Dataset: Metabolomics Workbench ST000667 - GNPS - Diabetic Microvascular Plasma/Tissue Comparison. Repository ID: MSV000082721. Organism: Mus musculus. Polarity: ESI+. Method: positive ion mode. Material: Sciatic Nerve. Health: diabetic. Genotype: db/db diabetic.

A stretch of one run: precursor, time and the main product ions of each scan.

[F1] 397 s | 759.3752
184.0732/1000;
185.0758/119;
364.2687/47;
385.2780/88;
573.4752/47;
723.4817/46;
734.5658/135;
735.5668/219;
756.5471/276;
757.5532/363

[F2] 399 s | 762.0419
86.0977/35;
125.0001/83;
184.0729/1000;
185.0754/325;
759.1387/72

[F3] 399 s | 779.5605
184.0725/61;
478.3298/119;
504.3431/163;
577.5197/60;
638.5181/128;
651.4319/34;
739.4551/37;
761.5850/82;
762.5957/32;
779.5532/1000

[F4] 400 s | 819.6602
184.0731/150;
760.5806/102;
761.5837/1000

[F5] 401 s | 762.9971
125.0001/66;
184.0734/1000;
185.0765/473;
186.0782/214;
760.1390/75

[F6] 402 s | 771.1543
184.0724/1000;
185.0766/56;
590.5483/55;
629.5401/85;
752.5955/96;
760.5853/354;
761.5887/714;
762.5875/695;
763.5902/444;
764.5955/86

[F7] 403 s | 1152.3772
184.0725/118;
723.4921/84;
724.4941/96;
760.5784/1000;
761.5848/700;
762.5865/162;
782.5610/996;
783.5677/768;
784.5680/214;
1152.3605/505

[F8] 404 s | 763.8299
184.0740/1000;
185.0769/450;
186.0781/340;
187.0808/44;
761.1396/58

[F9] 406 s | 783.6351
146.9830/11;
184.0729/311;
578.5209/18;
600.4985/71;
724.4927/94;
760.5858/23;
761.5844/20;
762.5812/26;
781.1105/13;
783.6315/1000

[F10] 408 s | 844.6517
184.0740/114;
786.5978/1000;
844.6509/141

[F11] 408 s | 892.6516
184.0729/103;
589.5422/67;
707.5925/258;
834.5978/1000

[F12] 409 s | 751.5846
361.2737/948;
362.2773/1000;
387.2884/89;
388.2915/114;
390.2767/674;
391.2799/592;
484.2816/81;
485.2841/103;
610.5257/762;
733.5336/100

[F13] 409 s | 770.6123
184.0730/41;
262.2525/187;
560.5382/60;
572.5378/363;
574.5532/42;
590.5490/407;
608.5594/36;
629.5405/209;
752.5999/1000;
770.6050/623

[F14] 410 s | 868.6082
184.0734/108;
683.5940/73;
810.5975/1000

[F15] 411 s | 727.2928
337.2731/173;
339.2891/1000;
340.2925/220;
388.2614/469;
389.2646/105;
390.2748/85;
462.2958/72;
577.5148/60;
585.5245/301;
586.5255/190

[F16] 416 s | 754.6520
262.2530/297;
280.2633/34;
556.5434/153;
574.5538/490;
592.5632/71;
736.6051/1000

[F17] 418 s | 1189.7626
289.1507/73;
937.6085/67;
1050.6941/65;
1088.0022/64;
1120.6912/159;
1121.0266/294;
1173.7576/80;
1183.7163/438;
1184.0492/1000;
1184.3826/109

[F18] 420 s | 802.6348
184.0733/174;
413.3030/39;
603.5317/71;
661.5579/37;
744.5881/1000

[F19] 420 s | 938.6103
184.0724/93;
603.5278/141;
744.5872/1000;
746.5941/33;
938.6045/492

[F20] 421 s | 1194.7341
937.1074/73;
1050.1899/69;
1087.3386/79;
1120.3610/316;
1120.6941/109;
1173.2600/92;
1177.7119/80;
1183.3849/1000;
1183.7184/275;
1189.0593/106

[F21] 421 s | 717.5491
339.2879/113;
340.2918/184;
341.2952/128;
342.2955/139;
376.2625/59;
377.2675/90;
392.2790/64;
576.5303/298;
699.5240/64;
717.5569/1000

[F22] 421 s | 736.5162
262.2517/287;
266.2832/59;
284.2941/107;
302.3069/59;
532.5474/65;
550.5536/462;
558.5698/58;
595.5111/69;
693.4777/194;
736.5250/1000

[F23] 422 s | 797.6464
184.0733/219;
582.5628/20;
600.5691/56;
614.5135/20;
627.5350/29;
656.5564/112;
738.5134/26;
762.6270/123;
780.6317/82;
797.6373/1000

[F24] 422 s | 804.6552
184.0729/141;
746.6022/1000;
804.6576/116

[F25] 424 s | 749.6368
184.0731/81;
185.0765/32;
313.2742/632;
314.2773/518;
551.5021/222;
552.5059/1000;
569.5137/49;
570.5173/231;
732.5692/38

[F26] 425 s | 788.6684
184.0735/389;
339.2886/46;
550.5606/48;
561.5227/90;
568.5691/96;
603.5332/1000;
730.5740/203;
770.6156/34;
784.5787/51

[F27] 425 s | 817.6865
184.0736/218;
632.5647/40;
759.6353/1000;
817.6866/101

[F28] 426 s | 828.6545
184.0733/129;
770.6035/1000;
828.6557/180

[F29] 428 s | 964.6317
184.0720/112;
770.6052/1000;
964.6368/305

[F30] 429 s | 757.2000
170.0595/43;
282.2774/47;
312.3261/108;
558.5612/122;
576.5686/698;
587.5369/702;
594.5843/1000;
595.5894/69;
615.5721/70;
738.5833/38
